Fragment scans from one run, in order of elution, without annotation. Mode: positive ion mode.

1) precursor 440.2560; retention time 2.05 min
```text
- (375.200 13)
- (353.153 10)
- (339.113 11)
- (327.166 23)
- (310.137 31)
- (309.144 20)
- (308.169 11)
- (280.161 10)
- (239.130 12)
- (235.077 10)
- (230.119 50)
- (229.152 35)
- (229.076 19)
- (213.095 13)
- (212.109 100)
- (211.148 17)
- (196.060 28)
- (195.079 13)
- (184.107 35)
- (183.152 13)
- (169.136 16)
- (168.089 10)
- (167.082 44)
- (166.087 11)
- (123.095 10)
- (110.863 10)
- (84.083 11)
- (70.071 10)
```

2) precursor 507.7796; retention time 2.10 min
```text
- (491.244 11)
- (475.215 14)
- (474.212 25)
- (473.223 10)
- (364.174 14)
- (363.176 29)
- (346.154 22)
- (345.170 13)
- (337.694 12)
- (328.695 10)
- (314.173 51)
- (300.135 9)
- (296.162 8)
- (267.119 15)
- (266.127 17)
- (248.118 9)
- (235.124 10)
- (217.119 100)
- (213.126 16)
- (208.113 16)
- (195.113 9)
- (191.087 18)
- (181.098 12)
- (180.114 30)
- (169.132 10)
- (155.094 29)
- (110.077 9)
- (70.069 16)
```

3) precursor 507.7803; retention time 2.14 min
```text
- (491.233 15)
- (476.262 14)
- (475.222 14)
- (474.212 38)
- (473.227 20)
- (446.216 10)
- (363.174 34)
- (346.151 21)
- (345.167 21)
- (337.193 17)
- (327.152 16)
- (315.172 15)
- (314.169 63)
- (272.135 12)
- (266.125 42)
- (246.124 10)
- (237.118 25)
- (235.118 20)
- (226.118 11)
- (218.120 16)
- (217.119 100)
- (209.094 20)
- (208.108 25)
- (195.116 12)
- (191.083 15)
- (181.095 10)
- (155.091 13)
- (110.073 23)
```

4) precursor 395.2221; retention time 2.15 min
```text
- (364.186 11)
- (363.179 28)
- (345.164 14)
- (339.195 10)
- (333.153 10)
- (322.174 12)
- (316.169 9)
- (296.165 19)
- (287.161 10)
- (267.128 25)
- (266.125 77)
- (249.103 32)
- (248.118 19)
- (245.124 19)
- (244.149 15)
- (225.157 11)
- (217.122 46)
- (208.108 19)
- (198.119 10)
- (180.123 10)
- (178.129 9)
- (155.095 89)
- (147.082 19)
- (125.069 11)
- (110.073 100)
- (92.048 10)
- (71.049 11)
- (70.065 17)
```

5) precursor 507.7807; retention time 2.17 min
```text
- (491.234 8)
- (475.214 6)
- (474.214 24)
- (473.221 10)
- (446.213 12)
- (364.183 6)
- (363.180 35)
- (346.149 21)
- (345.168 16)
- (328.690 7)
- (328.175 11)
- (315.177 7)
- (314.171 54)
- (266.124 32)
- (249.100 6)
- (246.121 7)
- (238.128 8)
- (237.115 14)
- (235.119 8)
- (223.121 6)
- (218.120 8)
- (217.118 100)
- (209.094 7)
- (208.107 14)
- (191.084 12)
- (181.098 11)
- (155.093 10)
- (110.072 20)
```

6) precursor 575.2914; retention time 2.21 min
```text
- (531.253 11)
- (525.805 13)
- (470.255 11)
- (449.259 11)
- (447.259 19)
- (443.200 12)
- (435.132 16)
- (430.218 12)
- (429.224 28)
- (428.210 75)
- (350.202 10)
- (332.159 31)
- (331.164 57)
- (323.172 10)
- (314.141 19)
- (292.149 11)
- (253.079 12)
- (245.130 66)
- (244.136 16)
- (234.123 16)
- (226.119 20)
- (218.138 12)
- (217.131 100)
- (216.099 25)
- (198.125 30)
- (167.116 11)
- (138.057 15)
- (120.082 12)
```

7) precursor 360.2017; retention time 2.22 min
```text
- (358.094 7)
- (341.136 7)
- (312.204 7)
- (296.196 8)
- (283.071 5)
- (282.110 12)
- (247.118 16)
- (233.994 6)
- (230.149 6)
- (229.153 100)
- (211.147 6)
- (201.099 6)
- (199.048 8)
- (185.102 6)
- (183.156 5)
- (181.083 10)
- (170.054 6)
- (169.133 6)
- (153.102 9)
- (152.055 6)
- (142.093 6)
- (139.047 6)
- (130.065 6)
- (120.081 6)
- (104.052 7)
- (86.098 5)
- (84.045 7)
- (70.066 10)
```

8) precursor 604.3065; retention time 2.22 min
```text
- (579.263 11)
- (490.236 11)
- (489.237 30)
- (477.716 12)
- (441.235 30)
- (439.665 11)
- (361.186 14)
- (360.195 47)
- (342.182 16)
- (339.147 12)
- (327.178 21)
- (326.174 65)
- (262.118 15)
- (261.124 100)
- (246.126 17)
- (245.126 41)
- (244.130 100)
- (233.131 34)
- (229.129 12)
- (227.109 30)
- (197.131 35)
- (183.143 13)
- (181.096 16)
- (169.137 35)
- (147.074 28)
- (136.081 29)
- (116.072 16)
- (72.084 13)
```

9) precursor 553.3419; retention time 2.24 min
```text
- (310.211 4)
- (245.133 11)
- (244.132 100)
- (227.105 6)
- (211.146 19)
- (183.150 12)
- (147.078 10)
```

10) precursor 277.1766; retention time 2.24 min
```text
- (265.206 14)
- (264.209 14)
- (255.070 6)
- (253.095 7)
- (244.129 26)
- (228.108 9)
- (227.103 42)
- (212.145 9)
- (211.140 61)
- (204.107 7)
- (197.128 18)
- (196.114 7)
- (194.130 10)
- (184.152 13)
- (183.149 100)
- (170.137 22)
- (169.133 53)
- (151.123 9)
- (147.079 30)
- (142.112 12)
- (130.054 9)
- (102.056 6)
- (101.081 7)
- (86.098 32)
- (84.050 14)
- (72.083 7)
- (71.068 6)
- (70.067 30)
```

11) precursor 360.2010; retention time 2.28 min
```text
- (351.670 7)
- (314.667 7)
- (312.218 8)
- (263.138 12)
- (252.116 7)
- (247.113 15)
- (230.162 21)
- (229.154 100)
- (227.142 9)
- (220.136 5)
- (218.134 6)
- (217.128 17)
- (212.096 6)
- (201.115 9)
- (183.148 13)
- (181.100 15)
- (180.102 7)
- (166.088 6)
- (162.111 6)
- (138.079 6)
- (132.108 7)
- (120.080 20)
- (104.057 12)
- (86.099 19)
- (85.056 6)
- (72.084 5)
- (70.070 16)
- (69.060 5)
```

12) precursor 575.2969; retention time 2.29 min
```text
- (575.290 12)
- (447.262 10)
- (429.214 18)
- (428.214 100)
- (341.188 7)
- (332.159 20)
- (331.160 58)
- (323.169 14)
- (314.139 17)
- (246.136 7)
- (245.129 83)
- (244.133 9)
- (234.112 25)
- (229.154 7)
- (227.109 7)
- (226.120 38)
- (218.135 13)
- (217.133 70)
- (216.098 9)
- (215.142 8)
- (199.132 7)
- (198.119 8)
- (195.115 15)
- (189.130 7)
- (120.081 20)
- (115.091 8)
- (98.062 15)
- (70.068 8)
```

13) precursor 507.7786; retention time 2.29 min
```text
- (491.239 13)
- (480.185 13)
- (476.254 19)
- (474.200 27)
- (473.220 20)
- (410.158 13)
- (364.185 14)
- (363.178 21)
- (350.142 14)
- (346.154 41)
- (345.166 22)
- (328.130 19)
- (327.155 16)
- (319.191 20)
- (318.163 16)
- (314.169 54)
- (267.134 21)
- (246.120 25)
- (237.121 25)
- (233.094 15)
- (226.116 26)
- (217.122 100)
- (208.112 14)
- (200.137 15)
- (191.848 13)
- (191.085 16)
- (183.150 27)
- (181.096 20)
```

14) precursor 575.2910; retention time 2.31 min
```text
- (575.290 13)
- (470.243 5)
- (442.248 5)
- (430.204 10)
- (429.217 28)
- (428.213 100)
- (332.163 11)
- (331.160 100)
- (323.168 10)
- (314.139 11)
- (313.153 20)
- (305.164 8)
- (246.131 16)
- (245.130 60)
- (234.104 15)
- (230.118 9)
- (226.120 34)
- (218.135 13)
- (217.132 85)
- (216.100 24)
- (198.121 12)
- (195.107 10)
- (183.155 6)
- (157.067 6)
- (126.054 7)
- (120.081 27)
- (115.089 8)
- (70.069 12)
```

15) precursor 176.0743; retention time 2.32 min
```text
- (160.074 5)
- (159.068 100)
- (158.063 13)
- (130.066 21)
- (120.044 15)
```

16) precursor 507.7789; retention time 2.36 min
```text
- (491.221 18)
- (476.262 14)
- (474.215 46)
- (473.231 26)
- (437.675 15)
- (363.177 20)
- (346.150 36)
- (345.171 19)
- (339.196 17)
- (336.185 16)
- (334.171 14)
- (314.174 52)
- (266.130 16)
- (249.099 15)
- (246.120 27)
- (238.136 14)
- (237.118 23)
- (217.121 100)
- (213.123 21)
- (209.090 14)
- (208.100 26)
- (197.123 16)
- (195.109 35)
- (191.084 19)
- (183.143 16)
- (181.098 41)
- (155.096 20)
- (110.073 22)
```

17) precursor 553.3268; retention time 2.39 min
```text
- (553.333 17)
- (515.131 8)
- (441.259 12)
- (440.246 11)
- (343.197 19)
- (326.202 7)
- (325.188 8)
- (309.148 8)
- (308.168 8)
- (307.173 7)
- (285.123 7)
- (283.146 7)
- (245.119 13)
- (244.133 72)
- (231.119 17)
- (230.115 64)
- (229.155 100)
- (227.101 13)
- (217.107 13)
- (212.105 17)
- (211.142 27)
- (197.131 8)
- (184.109 7)
- (183.150 18)
- (147.076 10)
- (133.063 7)
- (130.052 7)
- (70.068 14)
```

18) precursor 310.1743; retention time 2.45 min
```text
- (300.170 16)
- (245.155 9)
- (244.165 100)
- (227.133 6)
- (226.150 10)
- (217.134 28)
- (209.129 8)
- (181.108 6)
- (153.105 4)
- (148.115 5)
- (147.113 46)
- (130.087 5)
- (129.106 7)
- (120.083 36)
- (104.057 16)
- (103.056 4)
- (84.082 15)
- (70.071 18)
```

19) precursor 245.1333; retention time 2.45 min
```text
- (245.131 19)
- (239.180 6)
- (228.103 9)
- (220.098 5)
- (217.135 8)
- (207.104 9)
- (200.110 7)
- (186.091 6)
- (172.115 16)
- (155.081 9)
- (154.076 100)
- (153.067 13)
- (148.073 9)
- (137.078 7)
- (121.088 7)
- (120.081 17)
- (110.066 8)
- (103.058 9)
- (98.058 9)
- (70.071 17)
```

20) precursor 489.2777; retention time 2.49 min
```text
- (377.187 6)
- (376.186 11)
- (374.200 9)
- (279.135 43)
- (263.139 9)
- (262.123 10)
- (261.123 64)
- (245.127 6)
- (235.136 5)
- (234.129 11)
- (233.130 100)
- (227.106 4)
- (212.153 6)
- (211.143 86)
- (184.155 6)
- (183.150 55)
- (136.078 31)
- (116.071 16)
- (98.063 5)
- (86.096 10)
- (70.066 7)
```

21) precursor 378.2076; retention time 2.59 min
```text
- (310.154 10)
- (309.143 27)
- (308.167 13)
- (300.119 16)
- (281.137 9)
- (270.145 14)
- (264.137 15)
- (263.142 7)
- (239.134 10)
- (230.159 22)
- (229.156 100)
- (217.139 15)
- (212.104 98)
- (203.069 32)
- (201.131 22)
- (195.078 24)
- (184.109 45)
- (175.070 12)
- (167.084 63)
- (157.060 40)
- (130.047 9)
- (125.071 11)
- (122.063 12)
- (120.085 10)
- (116.036 8)
- (110.019 7)
- (86.098 36)
- (70.069 36)
```

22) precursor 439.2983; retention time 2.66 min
```text
- (326.207 11)
- (324.227 6)
- (229.155 29)
- (212.148 9)
- (211.145 96)
- (184.152 13)
- (183.150 100)
- (116.072 15)
- (98.062 5)
- (86.097 12)
- (70.068 8)
```

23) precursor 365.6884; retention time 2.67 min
```text
- (329.141 9)
- (305.104 11)
- (297.052 10)
- (295.056 9)
- (272.165 8)
- (261.112 9)
- (246.135 12)
- (245.141 15)
- (244.163 100)
- (217.132 64)
- (202.153 8)
- (194.097 7)
- (190.078 11)
- (186.061 9)
- (171.094 9)
- (168.090 8)
- (167.081 73)
- (147.111 9)
- (144.082 7)
- (130.085 14)
- (129.071 8)
- (120.081 15)
- (114.115 12)
- (94.071 9)
- (84.083 11)
- (84.042 12)
- (81.031 8)
- (70.068 11)
```

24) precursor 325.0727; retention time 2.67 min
```text
- (245.121 13)
- (235.009 12)
- (227.046 12)
- (224.018 12)
- (211.077 14)
- (206.034 12)
- (192.039 12)
- (190.030 100)
- (180.045 17)
- (175.094 11)
- (173.043 14)
- (172.042 96)
- (164.074 11)
- (163.035 16)
- (159.042 15)
- (155.112 11)
- (147.036 21)
- (146.030 73)
- (135.968 10)
- (129.100 12)
- (126.069 12)
- (120.048 23)
- (112.115 12)
- (101.025 16)
- (98.062 10)
- (86.058 11)
- (84.083 16)
- (70.064 10)
```

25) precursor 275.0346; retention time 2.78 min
```text
- (261.009 46)
- (260.011 42)
- (242.041 49)
- (240.138 43)
- (234.004 30)
- (233.020 39)
- (228.142 31)
- (216.098 52)
- (215.124 30)
- (214.060 30)
- (212.032 37)
- (203.034 42)
- (189.025 31)
- (181.117 30)
- (179.030 34)
- (178.032 94)
- (157.991 42)
- (155.992 51)
- (139.035 58)
- (137.003 40)
- (129.108 30)
- (123.016 100)
- (112.021 49)
- (99.018 55)
- (97.068 52)
- (70.070 46)
```

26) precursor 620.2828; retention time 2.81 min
```text
- (591.182 14)
- (481.163 11)
- (360.193 29)
- (334.004 12)
- (328.678 13)
- (320.148 16)
- (307.134 12)
- (293.165 11)
- (290.134 12)
- (274.040 14)
- (263.132 16)
- (261.094 24)
- (246.134 12)
- (245.127 100)
- (243.130 10)
- (233.094 24)
- (230.149 14)
- (217.134 32)
- (183.142 19)
- (180.072 14)
- (170.054 12)
- (167.075 15)
- (166.059 11)
- (154.074 11)
- (142.039 13)
- (120.081 16)
- (111.078 11)
- (70.064 22)
```

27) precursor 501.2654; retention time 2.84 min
```text
- (399.208 13)
- (387.201 9)
- (337.226 26)
- (318.142 8)
- (302.146 12)
- (301.185 7)
- (297.129 6)
- (262.127 8)
- (261.127 20)
- (252.135 20)
- (239.131 10)
- (233.127 18)
- (231.115 13)
- (230.116 100)
- (229.099 37)
- (218.145 7)
- (217.133 29)
- (213.088 15)
- (211.141 6)
- (204.142 8)
- (184.077 17)
- (183.149 26)
- (167.082 9)
- (155.085 24)
- (136.074 8)
- (120.080 10)
- (119.049 6)
- (70.069 15)
```

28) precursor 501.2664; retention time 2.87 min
```text
- (476.249 9)
- (415.192 8)
- (408.188 14)
- (365.222 16)
- (338.224 13)
- (337.224 50)
- (329.188 17)
- (318.149 7)
- (302.157 16)
- (301.189 15)
- (261.120 32)
- (252.134 25)
- (245.129 14)
- (241.182 7)
- (240.174 14)
- (233.129 25)
- (231.120 9)
- (230.114 100)
- (217.133 17)
- (213.088 36)
- (204.139 9)
- (184.078 11)
- (183.151 29)
- (155.084 32)
- (136.075 14)
- (133.062 15)
- (119.049 10)
- (70.066 16)
```

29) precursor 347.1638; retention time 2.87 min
```text
- (345.664 24)
- (345.146 11)
- (325.164 11)
- (310.148 100)
- (301.144 33)
- (296.137 12)
- (276.119 34)
- (272.138 59)
- (271.123 28)
- (268.121 12)
- (265.113 14)
- (262.115 21)
- (260.111 13)
- (259.121 14)
- (241.780 11)
- (238.767 11)
- (233.103 11)
- (225.106 11)
- (216.117 12)
- (214.097 16)
- (202.099 13)
- (199.120 15)
- (196.092 11)
- (159.099 16)
- (136.077 38)
- (119.052 17)
- (107.052 16)
- (91.055 42)
```

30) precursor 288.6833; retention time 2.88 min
```text
- (287.064 4)
- (286.179 5)
- (274.209 5)
- (269.082 7)
- (252.147 10)
- (251.156 12)
- (249.140 4)
- (246.001 6)
- (230.120 4)
- (226.154 5)
- (223.156 41)
- (196.092 5)
- (193.131 7)
- (189.104 5)
- (181.117 5)
- (179.133 4)
- (178.134 64)
- (164.114 8)
- (150.143 7)
- (138.072 5)
- (116.070 16)
- (113.069 6)
- (111.072 4)
- (110.074 100)
- (95.060 7)
- (93.047 6)
- (70.063 6)
```

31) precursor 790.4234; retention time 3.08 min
```text
- (790.413 26)
- (534.250 4)
- (531.306 7)
- (530.300 24)
- (505.236 6)
- (409.669 5)
- (409.200 6)
- (408.187 7)
- (390.178 7)
- (385.235 7)
- (384.231 26)
- (383.228 99)
- (380.185 6)
- (362.183 5)
- (287.175 5)
- (286.175 24)
- (269.161 5)
- (268.163 6)
- (261.125 21)
- (246.132 8)
- (245.129 10)
- (233.127 21)
- (230.150 7)
- (229.155 100)
- (217.129 5)
- (155.083 15)
- (136.079 9)
- (120.081 12)
```

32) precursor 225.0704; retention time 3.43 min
```text
- (225.067 9)
- (208.058 8)
- (207.056 32)
- (197.071 11)
- (180.062 18)
- (179.062 100)
- (171.057 6)
- (153.044 5)
- (152.052 7)
```

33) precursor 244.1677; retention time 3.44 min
```text
- (244.169 100)
- (242.158 9)
- (232.038 7)
- (230.933 6)
- (198.094 13)
- (197.088 7)
- (190.086 8)
- (188.074 5)
- (186.086 8)
- (185.083 7)
- (184.074 26)
- (176.062 6)
- (172.075 15)
- (159.072 41)
- (158.055 16)
- (153.071 8)
- (146.059 6)
- (145.048 7)
- (130.065 6)
```

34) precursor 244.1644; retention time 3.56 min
```text
- (242.159 9)
- (226.119 5)
- (212.106 6)
- (202.090 4)
- (200.074 6)
- (193.033 7)
- (187.101 5)
- (186.062 7)
- (185.081 20)
- (184.077 38)
- (183.078 7)
- (174.084 7)
- (173.076 12)
- (172.077 22)
- (168.081 5)
- (163.828 4)
- (162.058 7)
- (160.077 13)
- (159.070 100)
- (158.063 12)
- (156.090 5)
- (154.066 5)
```

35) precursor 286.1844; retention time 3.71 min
```text
- (284.198 20)
- (270.186 100)
- (240.147 17)
- (226.124 17)
- (221.965 20)
- (216.106 16)
- (212.112 25)
- (210.096 24)
- (202.090 15)
- (201.085 24)
- (200.101 20)
- (198.098 50)
- (195.939 34)
- (188.072 34)
- (187.058 13)
- (186.053 34)
- (184.072 50)
- (183.069 47)
- (182.096 18)
- (174.058 17)
- (172.076 15)
- (171.069 19)
- (163.062 15)
- (162.052 21)
- (160.085 11)
- (159.065 63)
- (158.050 17)
- (146.063 22)
```

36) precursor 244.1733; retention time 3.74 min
```text
- (244.170 100)
- (242.148 6)
- (186.092 5)
- (185.080 8)
- (184.074 11)
- (172.074 22)
- (168.076 4)
- (162.054 4)
- (160.070 10)
- (159.069 83)
- (145.056 4)
- (130.069 6)
```

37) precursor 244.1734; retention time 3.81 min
```text
- (244.170 100)
- (242.153 7)
- (212.115 3)
- (207.012 3)
- (202.081 2)
- (200.073 2)
- (198.101 3)
- (187.058 2)
- (186.063 2)
- (185.086 4)
- (184.076 6)
- (175.066 3)
- (174.084 3)
- (173.083 8)
- (172.078 13)
- (162.087 2)
- (160.072 8)
- (159.069 35)
- (158.063 2)
- (157.087 2)
- (154.081 2)
- (147.066 3)
- (145.056 3)
- (130.070 3)
- (119.021 2)
- (101.950 2)
```

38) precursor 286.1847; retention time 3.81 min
```text
- (286.181 84)
- (284.176 8)
- (271.186 7)
- (270.185 100)
- (268.172 20)
- (262.938 8)
- (260.154 10)
- (254.132 10)
- (231.117 7)
- (226.115 9)
- (202.084 16)
- (198.090 34)
- (188.073 16)
- (186.084 27)
- (185.093 10)
- (184.079 49)
- (183.063 13)
- (176.076 12)
- (175.061 9)
- (173.084 7)
- (172.080 10)
- (160.067 12)
- (159.068 47)
- (158.061 24)
- (157.087 9)
- (146.061 13)
- (144.076 7)
- (133.048 9)
```

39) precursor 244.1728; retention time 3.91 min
```text
- (244.172 100)
- (242.156 4)
- (234.121 3)
- (186.085 4)
- (185.079 6)
- (184.076 18)
- (175.061 3)
- (174.050 4)
- (173.080 8)
- (172.077 31)
- (171.069 3)
- (161.079 3)
- (160.074 6)
- (159.068 59)
- (147.066 2)
- (131.071 4)
```

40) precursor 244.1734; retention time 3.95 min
```text
- (244.170 100)
- (242.154 18)
- (186.089 5)
- (185.083 12)
- (184.077 26)
- (173.083 6)
- (172.076 24)
- (160.071 12)
- (159.069 73)
- (158.059 4)
```

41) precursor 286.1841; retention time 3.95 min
```text
- (286.180 100)
- (244.168 4)
- (226.107 6)
- (212.103 6)
- (202.081 6)
- (199.095 7)
- (198.091 26)
- (196.078 4)
- (188.075 6)
- (187.038 5)
- (186.062 9)
- (185.083 23)
- (184.074 24)
- (183.071 12)
- (176.071 8)
- (175.060 26)
- (174.073 5)
- (172.082 12)
- (171.061 5)
- (170.058 4)
- (162.056 17)
- (161.082 4)
- (160.066 8)
- (159.070 58)
- (158.060 14)
- (145.051 4)
- (144.044 6)
- (130.065 9)
```

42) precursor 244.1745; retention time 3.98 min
```text
- (242.155 6)
- (186.086 4)
- (184.077 4)
- (173.078 6)
- (172.076 30)
- (160.072 17)
- (159.069 100)
```

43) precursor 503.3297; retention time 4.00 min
```text
- (363.348 4)
- (352.160 5)
- (306.084 4)
- (261.167 7)
- (260.168 55)
- (258.184 4)
- (245.172 17)
- (244.170 100)
- (230.168 6)
- (186.091 4)
- (159.066 5)
```

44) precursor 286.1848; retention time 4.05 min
```text
- (286.181 100)
- (268.176 6)
- (240.141 9)
- (226.122 16)
- (212.108 14)
- (202.087 13)
- (200.095 13)
- (198.092 30)
- (197.078 8)
- (196.075 6)
- (188.073 12)
- (186.087 15)
- (185.079 11)
- (184.077 47)
- (183.069 12)
- (176.067 13)
- (175.063 37)
- (174.054 8)
- (173.081 7)
- (172.077 25)
- (162.055 27)
- (160.081 9)
- (159.070 88)
- (158.060 13)
- (156.082 6)
- (147.075 5)
- (146.055 6)
- (145.056 6)
```

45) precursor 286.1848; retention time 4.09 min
```text
- (284.198 9)
- (270.180 7)
- (226.124 5)
- (213.112 7)
- (212.108 11)
- (202.089 5)
- (201.080 8)
- (200.081 5)
- (199.095 13)
- (198.092 45)
- (197.086 5)
- (192.068 6)
- (188.069 6)
- (186.082 16)
- (185.079 12)
- (184.076 38)
- (183.069 14)
- (175.068 19)
- (174.056 10)
- (172.080 39)
- (162.056 40)
- (160.076 8)
- (159.068 100)
- (158.061 27)
- (146.057 10)
- (145.048 5)
- (120.045 5)
```

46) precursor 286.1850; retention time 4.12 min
```text
- (254.157 8)
- (240.141 10)
- (212.103 14)
- (200.091 8)
- (199.096 13)
- (198.092 83)
- (188.075 9)
- (186.087 18)
- (185.080 19)
- (184.075 84)
- (183.071 16)
- (176.071 15)
- (175.064 48)
- (174.056 10)
- (173.082 11)
- (172.076 37)
- (171.063 8)
- (163.062 8)
- (162.057 34)
- (160.075 23)
- (159.069 100)
- (158.060 18)
- (156.076 10)
- (154.072 8)
- (146.062 15)
- (145.055 10)
- (144.050 8)
- (116.050 8)
```

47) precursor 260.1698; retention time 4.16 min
```text
- (260.166 100)
- (189.077 2)
- (188.072 11)
- (176.069 4)
- (175.064 40)
- (172.076 3)
- (162.054 2)
- (160.073 2)
- (159.069 7)
- (147.068 9)
- (146.061 6)
- (130.064 2)
```

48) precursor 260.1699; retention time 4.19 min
```text
- (260.167 100)
- (189.080 2)
- (188.072 7)
- (176.070 5)
- (175.064 33)
- (172.079 1)
- (159.068 4)
- (147.069 8)
- (146.061 5)
```

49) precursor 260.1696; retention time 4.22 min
```text
- (260.166 100)
- (189.076 3)
- (188.072 9)
- (176.068 6)
- (175.064 38)
- (159.068 2)
- (147.069 8)
- (146.061 7)
```

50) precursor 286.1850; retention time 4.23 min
```text
- (286.181 100)
- (284.195 5)
- (268.175 5)
- (240.140 5)
- (226.126 6)
- (212.107 8)
- (199.097 14)
- (198.092 49)
- (196.076 6)
- (188.071 16)
- (186.079 4)
- (185.081 14)
- (184.077 48)
- (183.071 11)
- (176.069 5)
- (175.063 17)
- (174.054 6)
- (173.084 7)
- (172.076 18)
- (163.056 4)
- (162.054 29)
- (160.074 12)
- (159.069 48)
- (158.060 20)
- (154.065 4)
- (146.060 9)
- (144.046 5)
- (130.072 4)
```

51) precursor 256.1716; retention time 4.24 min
```text
- (256.173 70)
- (235.939 11)
- (214.088 12)
- (210.087 13)
- (202.085 13)
- (200.072 36)
- (198.105 9)
- (189.077 9)
- (188.069 38)
- (187.067 9)
- (186.056 100)
- (185.084 10)
- (184.081 39)
- (176.074 12)
- (175.065 59)
- (174.076 11)
- (173.081 12)
- (172.092 11)
- (159.068 27)
- (147.071 13)
- (146.063 46)
- (133.063 9)
- (130.073 10)
- (129.064 10)
- (115.050 14)
- (106.071 12)
- (104.052 24)
- (84.956 15)
```

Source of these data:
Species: Pseudomonas aeruginosa
Acquired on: microTOF LC
Run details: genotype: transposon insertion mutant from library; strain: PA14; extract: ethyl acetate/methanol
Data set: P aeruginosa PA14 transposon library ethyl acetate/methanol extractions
